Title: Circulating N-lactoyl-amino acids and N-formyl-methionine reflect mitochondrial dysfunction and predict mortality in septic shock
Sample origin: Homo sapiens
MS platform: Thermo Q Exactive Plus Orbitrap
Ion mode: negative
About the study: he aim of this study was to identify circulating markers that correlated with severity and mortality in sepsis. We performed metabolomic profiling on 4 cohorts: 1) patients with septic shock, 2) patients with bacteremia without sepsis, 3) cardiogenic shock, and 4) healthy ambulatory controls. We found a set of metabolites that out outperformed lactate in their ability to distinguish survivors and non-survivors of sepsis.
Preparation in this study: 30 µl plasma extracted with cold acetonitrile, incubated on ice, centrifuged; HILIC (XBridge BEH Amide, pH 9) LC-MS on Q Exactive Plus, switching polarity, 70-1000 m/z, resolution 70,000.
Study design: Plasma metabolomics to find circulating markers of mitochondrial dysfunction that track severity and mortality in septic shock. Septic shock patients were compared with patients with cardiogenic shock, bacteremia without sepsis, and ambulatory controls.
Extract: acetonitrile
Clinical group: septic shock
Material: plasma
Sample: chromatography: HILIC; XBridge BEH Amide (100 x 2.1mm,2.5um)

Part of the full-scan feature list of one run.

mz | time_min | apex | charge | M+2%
158.003 | 4.27 | 5.6e4 | - | -
284.268 | 4.27 | 4.0e4 | - | -
92.989 | 4.28 | 2.7e5 | - | -
143.046 | 4.28 | 1.5e5 | - | -
90.317 | 4.28 | 1.4e5 | - | -
203.092 | 4.28 | 1.1e5 | - | -
203.589 | 4.28 | 1.0e5 | - | -
787.773 | 4.28 | 9.8e4 | - | -
219.087 | 4.28 | 7.7e4 | - | -
119.045 | 4.28 | 7.6e4 | - | -
90.539 | 4.28 | 5.7e4 | - | -
242.985 | 4.28 | 5.5e4 | - | -
90.206 | 4.30 | 8.2e5 | - | -
93.097 | 4.30 | 5.2e5 | - | -
821.852 | 4.30 | 4.5e5 | 1 | -
860.864 | 4.30 | 4.5e5 | 1 | -
857.850 | 4.30 | 4.1e5 | 1 | -
911.922 | 4.30 | 4.0e5 | - | -
193.964 | 4.30 | 2.9e5 | - | -
90.428 | 4.30 | 2.2e5 | - | -
776.573 | 4.30 | 1.9e5 | - | -
90.204 | 4.30 | 1.8e5 | - | -
233.078 | 4.30 | 1.7e5 | - | -
86.431 | 4.30 | 1.7e5 | - | -
93.096 | 4.30 | 1.2e5 | - | -
256.236 | 4.30 | 1.2e5 | - | -
281.249 | 4.30 | 9.9e4 | - | -
775.144 | 4.30 | 9.6e4 | - | -
93.209 | 4.30 | 9.4e4 | - | -
776.346 | 4.30 | 8.5e4 | - | -
158.939 | 4.30 | 8.3e4 | - | -
166.984 | 4.30 | 8.2e4 | - | -
251.129 | 4.30 | 6.6e4 | - | -
359.125 | 4.30 | 5.8e4 | - | -
208.969 | 4.30 | 5.8e4 | - | -
194.215 | 4.30 | 5.2e4 | - | -
549.307 | 4.30 | 4.9e4 | - | -
265.075 | 4.30 | 4.9e4 | - | -
967.875 | 4.30 | 4.6e4 | - | -
115.040 | 4.32 | 5.3e5 | - | -
